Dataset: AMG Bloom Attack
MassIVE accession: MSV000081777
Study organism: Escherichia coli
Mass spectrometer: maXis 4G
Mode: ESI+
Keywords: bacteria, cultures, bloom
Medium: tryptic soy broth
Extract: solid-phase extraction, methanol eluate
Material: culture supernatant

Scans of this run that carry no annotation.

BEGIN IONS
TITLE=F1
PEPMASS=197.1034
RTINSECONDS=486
197.104 100
169.112 13
98.045 10
155.097 10
151.948 7
180.052 7
80.937 6
138.059 5
END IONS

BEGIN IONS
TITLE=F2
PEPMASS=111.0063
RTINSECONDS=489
96.997 100
106.002 69
87.993 47
97.995 17
111.006 12
106.999 12
109.003 9
96.976 7
97.018 6
88.992 5
102.944 4
108.865 3
108.954 3
END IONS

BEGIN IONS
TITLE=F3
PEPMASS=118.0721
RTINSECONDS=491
118.073 100
76.922 14
76.017 8
94.931 7
END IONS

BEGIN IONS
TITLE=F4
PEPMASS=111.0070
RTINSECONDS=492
96.998 100
106.001 77
87.994 38
107.002 31
97.996 8
100.003 4
93.990 4
109.001 4
108.954 2
END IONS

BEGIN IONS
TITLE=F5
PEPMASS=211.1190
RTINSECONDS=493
211.120 100
86.086 45
183.127 11
99.054 10
150.052 10
155.055 8
154.057 8
193.082 6
117.045 6
151.102 6
128.061 6
152.083 5
168.053 5
98.045 4
151.065 3
END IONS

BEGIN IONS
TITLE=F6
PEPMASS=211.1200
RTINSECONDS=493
211.116 100
86.088 40
195.070 13
136.091 11
170.174 10
153.087 10
150.050 9
151.098 8
154.150 8
155.054 8
183.132 8
183.112 7
173.077 7
168.060 6
194.102 6
123.036 6
121.049 5
124.064 5
END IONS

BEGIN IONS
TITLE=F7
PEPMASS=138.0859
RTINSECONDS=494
138.087 100
85.029 8
95.058 8
122.073 7
98.080 7
119.942 7
121.049 6
98.058 5
END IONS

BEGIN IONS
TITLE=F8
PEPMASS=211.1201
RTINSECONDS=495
211.120 100
98.052 22
86.087 10
107.956 8
131.044 8
183.122 8
154.049 7
166.064 7
193.087 7
154.123 7
123.076 6
169.055 6
155.063 6
87.096 6
168.055 5
192.116 5
151.043 4
195.064 4
END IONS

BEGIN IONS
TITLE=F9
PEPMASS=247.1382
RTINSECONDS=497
124.072 100
148.071 19
206.110 11
80.937 10
189.092 9
125.078 8
181.955 7
204.966 6
119.065 6
150.041 6
161.063 4
180.044 4
162.053 4
214.851 4
149.052 3
111.031 3
224.963 3
END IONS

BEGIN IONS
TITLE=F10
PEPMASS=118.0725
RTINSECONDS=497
118.072 100
74.920 14
96.993 12
94.940 8
112.940 5
END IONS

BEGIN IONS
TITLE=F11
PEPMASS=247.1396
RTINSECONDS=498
124.072 100
125.076 19
189.091 18
148.070 15
193.063 13
97.018 11
172.079 11
199.961 10
125.055 9
141.049 9
145.955 9
201.086 9
204.064 9
165.093 8
219.110 8
80.940 6
201.001 6
247.138 6
END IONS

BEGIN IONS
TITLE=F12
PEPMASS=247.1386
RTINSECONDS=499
124.073 100
148.073 13
206.115 8
107.049 7
154.968 7
199.962 7
245.097 7
189.090 6
124.036 5
178.038 5
204.091 5
126.078 5
131.068 5
152.946 5
185.874 5
199.109 4
219.962 4
203.077 4
END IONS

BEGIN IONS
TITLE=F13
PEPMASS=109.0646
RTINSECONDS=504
109.064 100
96.999 39
106.004 20
89.991 7
END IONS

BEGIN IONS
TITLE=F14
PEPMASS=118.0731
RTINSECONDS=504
118.073 100
112.940 9
95.006 8
76.925 6
END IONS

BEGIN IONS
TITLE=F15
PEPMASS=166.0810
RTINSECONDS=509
166.081 100
124.074 82
125.072 18
125.057 11
84.038 6
148.078 5
149.054 5
148.062 5
107.931 4
120.072 4
83.051 4
130.927 4
107.056 4
125.098 3
107.034 3
147.079 3
150.050 3
139.111 3
END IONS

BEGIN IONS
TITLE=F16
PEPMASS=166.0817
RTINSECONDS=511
166.082 100
124.074 81
125.058 21
148.071 12
83.052 7
123.086 6
149.075 4
121.029 4
150.052 4
84.035 3
95.080 3
107.043 3
126.056 3
103.045 3
99.044 3
139.099 3
106.045 3
121.067 2
END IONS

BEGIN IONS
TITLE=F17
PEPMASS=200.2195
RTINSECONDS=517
200.219 100
117.996 12
179.958 9
86.087 9
117.966 8
176.953 8
197.973 8
172.096 8
196.927 8
153.126 7
82.936 6
END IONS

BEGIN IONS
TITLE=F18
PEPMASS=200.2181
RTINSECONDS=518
200.219 100
182.101 13
82.942 10
86.088 7
93.951 7
140.054 6
175.108 5
END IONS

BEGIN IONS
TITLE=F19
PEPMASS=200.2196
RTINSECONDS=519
200.220 100
139.110 11
159.083 8
143.051 8
166.039 7
124.029 7
140.945 6
178.942 4
178.905 4
END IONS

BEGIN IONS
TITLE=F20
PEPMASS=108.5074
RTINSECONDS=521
97.001 100
106.006 61
END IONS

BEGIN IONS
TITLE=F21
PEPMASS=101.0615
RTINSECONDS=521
101.061 100
88.996 12
97.997 10
END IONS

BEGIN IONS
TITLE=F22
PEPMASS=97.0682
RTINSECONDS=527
97.068 100
79.992 12
END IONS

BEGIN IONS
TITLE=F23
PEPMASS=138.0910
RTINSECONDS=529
138.093 100
96.060 9
98.086 7
123.065 7
80.036 6
121.065 4
END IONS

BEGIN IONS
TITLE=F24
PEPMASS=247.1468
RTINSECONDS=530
124.078 100
125.079 13
247.150 12
189.096 9
148.077 7
165.097 6
80.941 5
206.125 5
207.111 4
181.962 4
195.975 4
83.053 3
135.081 3
163.034 3
176.106 3
204.076 3
204.976 2
205.116 2
END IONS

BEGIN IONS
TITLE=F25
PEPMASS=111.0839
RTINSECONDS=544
111.086 100
97.005 36
106.008 26
109.014 17
98.004 4
END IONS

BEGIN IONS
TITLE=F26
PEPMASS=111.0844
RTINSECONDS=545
111.084 100
97.003 36
106.009 33
88.000 19
107.004 8
END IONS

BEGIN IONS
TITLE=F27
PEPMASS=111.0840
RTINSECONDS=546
111.083 100
97.003 35
98.000 11
79.991 7
87.997 6
93.038 6
END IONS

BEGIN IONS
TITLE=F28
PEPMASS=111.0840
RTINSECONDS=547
111.085 100
97.002 35
107.003 21
106.007 18
98.004 9
93.040 8
87.996 8
79.992 7
83.054 7
100.942 6
END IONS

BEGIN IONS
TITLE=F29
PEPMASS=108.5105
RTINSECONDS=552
92.044 100
106.010 91
END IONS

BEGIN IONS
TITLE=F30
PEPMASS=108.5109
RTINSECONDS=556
108.073 100
END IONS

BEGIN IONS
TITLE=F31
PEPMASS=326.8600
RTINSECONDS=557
90.971 100
162.006 14
138.084 12
263.876 12
128.074 11
210.877 11
261.877 11
268.079 11
304.902 11
82.942 10
309.245 10
325.188 9
243.873 9
276.111 9
325.166 9
115.049 9
260.897 9
221.007 8
END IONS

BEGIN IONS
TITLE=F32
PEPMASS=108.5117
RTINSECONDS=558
78.997 100
82.051 61
END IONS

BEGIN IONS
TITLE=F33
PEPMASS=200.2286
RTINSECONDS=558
200.226 100
157.171 9
83.084 8
157.054 8
170.072 7
END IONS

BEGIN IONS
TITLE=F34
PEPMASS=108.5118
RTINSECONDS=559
106.062 100
END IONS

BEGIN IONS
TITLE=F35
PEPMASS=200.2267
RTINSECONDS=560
200.227 100
184.125 10
86.087 7
101.065 7
177.939 7
173.073 6
174.094 6
164.050 6
114.086 5
85.096 5
137.088 5
172.086 5
162.075 4
80.941 4
158.034 4
133.970 3
82.942 2
END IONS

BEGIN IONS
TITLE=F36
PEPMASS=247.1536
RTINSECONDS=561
124.080 100
80.946 14
247.150 13
125.076 10
148.083 9
188.134 6
188.068 6
162.901 5
173.094 4
107.053 4
124.108 4
145.080 4
174.080 4
175.915 4
131.054 4
219.111 4
147.023 4
163.957 4
END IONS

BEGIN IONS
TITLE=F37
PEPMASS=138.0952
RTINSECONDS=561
138.096 100
109.079 9
96.039 9
109.043 9
80.047 8
97.071 6
END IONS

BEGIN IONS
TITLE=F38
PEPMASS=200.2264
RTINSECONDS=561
200.229 100
183.062 15
100.051 14
156.171 11
121.070 10
157.168 10
84.078 9
157.071 9
124.095 8
184.056 5
END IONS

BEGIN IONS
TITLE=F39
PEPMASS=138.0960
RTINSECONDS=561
138.096 100
121.073 9
122.082 6
80.944 5
110.074 4
104.877 3
98.064 3
END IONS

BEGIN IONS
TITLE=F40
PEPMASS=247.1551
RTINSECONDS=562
124.081 100
148.077 11
189.103 6
107.967 6
158.980 5
142.079 5
160.090 5
104.000 4
171.099 4
186.062 4
152.055 4
80.930 4
110.057 4
219.154 4
201.089 4
149.083 3
146.046 3
245.139 3
END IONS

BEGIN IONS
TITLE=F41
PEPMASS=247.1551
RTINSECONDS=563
124.082 100
206.132 17
247.156 13
148.080 10
80.943 5
165.101 5
121.071 5
125.080 4
136.967 4
208.096 4
82.943 4
151.100 4
199.993 4
208.062 4
191.100 4
204.084 3
107.958 3
130.060 3
END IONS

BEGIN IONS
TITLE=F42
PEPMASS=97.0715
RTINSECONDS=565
97.071 100
97.315 11
96.061 7
END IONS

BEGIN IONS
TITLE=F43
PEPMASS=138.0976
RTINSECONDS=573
138.097 100
97.070 14
122.079 13
80.943 9
98.074 7
96.056 5
121.073 5
116.967 3
END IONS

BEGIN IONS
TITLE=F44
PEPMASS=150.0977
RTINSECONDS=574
150.098 100
82.944 30
116.967 23
122.078 16
132.060 14
80.947 13
134.063 10
109.071 7
END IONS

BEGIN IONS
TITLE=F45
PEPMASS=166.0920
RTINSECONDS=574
124.083 100
166.092 93
125.084 11
83.056 9
120.076 7
84.042 6
149.092 5
126.108 5
123.090 5
81.038 4
149.062 4
151.103 4
125.059 4
150.061 3
80.948 3
137.072 3
107.055 3
151.069 3
END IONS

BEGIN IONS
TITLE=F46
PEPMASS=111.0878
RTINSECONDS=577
111.088 100
106.013 13
88.001 6
97.009 5
89.000 4
107.011 4
END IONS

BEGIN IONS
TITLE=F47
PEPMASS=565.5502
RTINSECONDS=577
282.272 100
310.300 75
565.546 74
299.302 54
281.288 27
327.334 26
311.303 21
309.316 19
283.278 18
226.943 9
328.324 8
158.960 7
352.164 7
284.801 6
300.308 5
90.971 5
327.275 4
233.115 4
END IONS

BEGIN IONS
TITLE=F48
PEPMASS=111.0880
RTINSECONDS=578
111.087 100
106.012 24
97.007 12
88.002 5
93.042 5
92.894 2
END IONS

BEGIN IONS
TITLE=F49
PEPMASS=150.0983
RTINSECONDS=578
150.097 100
133.074 27
108.075 21
108.045 15
121.072 12
148.081 12
135.071 11
134.070 10
92.054 10
124.082 9
END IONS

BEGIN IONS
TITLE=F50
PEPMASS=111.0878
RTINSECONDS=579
111.087 100
97.007 23
98.002 13
106.012 8
108.009 6
93.042 4
109.017 4
END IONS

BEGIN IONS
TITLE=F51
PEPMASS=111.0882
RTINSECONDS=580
111.088 100
97.005 27
98.005 18
106.012 14
100.009 7
88.003 5
98.898 4
END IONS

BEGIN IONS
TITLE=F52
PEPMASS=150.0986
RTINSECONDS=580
150.098 100
80.946 30
134.066 13
111.076 13
122.078 10
109.079 8
90.973 8
133.069 8
124.082 6
END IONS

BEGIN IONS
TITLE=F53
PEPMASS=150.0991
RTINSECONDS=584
150.100 100
133.070 15
132.072 11
80.943 10
142.058 8
134.071 7
122.055 7
135.078 6
107.072 5
110.056 5
133.039 4
END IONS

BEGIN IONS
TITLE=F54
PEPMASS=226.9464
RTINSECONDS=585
90.976 100
161.962 20
209.127 18
158.958 14
170.082 14
179.975 14
225.184 12
111.113 11
114.955 11
121.077 9
148.084 9
142.156 8
158.934 8
184.983 8
161.001 8
184.202 8
118.965 6
185.159 5
END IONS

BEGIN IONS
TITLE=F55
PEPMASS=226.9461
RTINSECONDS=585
90.974 100
158.963 27
163.961 18
161.966 15
209.106 15
184.201 13
167.121 12
116.969 11
82.946 11
150.975 9
154.060 9
117.976 8
179.973 8
124.006 7
141.097 7
187.992 7
148.955 6
158.940 6
END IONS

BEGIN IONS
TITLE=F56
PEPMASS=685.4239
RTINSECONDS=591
685.425 100
683.280 1
186.116 1
309.288 1
665.454 1
216.921 1
327.068 1
666.463 1
352.891 1
80.958 1
459.214 1
140.974 1
386.152 1
81.029 1
331.196 1
97.093 1
438.298 1
272.167 1
END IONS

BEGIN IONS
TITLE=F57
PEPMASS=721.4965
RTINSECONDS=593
685.426 100
663.451 19
495.256 17
686.436 12
496.271 10
664.453 9
607.389 4
439.199 4
327.075 4
383.137 4
664.403 3
721.492 3
551.330 3
440.214 3
81.031 2
END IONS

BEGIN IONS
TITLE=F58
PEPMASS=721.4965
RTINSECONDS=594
685.423 100
663.438 17
686.434 12
327.073 10
495.255 10
439.197 7
664.460 6
551.321 5
607.393 5
608.382 4
496.263 4
440.200 3
251.042 3
721.489 3
383.133 2
END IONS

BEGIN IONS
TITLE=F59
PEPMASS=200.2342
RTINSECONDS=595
200.233 100
157.127 15
86.093 14
140.056 13
155.092 10
140.080 10
160.083 9
179.979 9
185.087 8
END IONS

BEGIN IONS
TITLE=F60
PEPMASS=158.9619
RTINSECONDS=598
90.974 100
END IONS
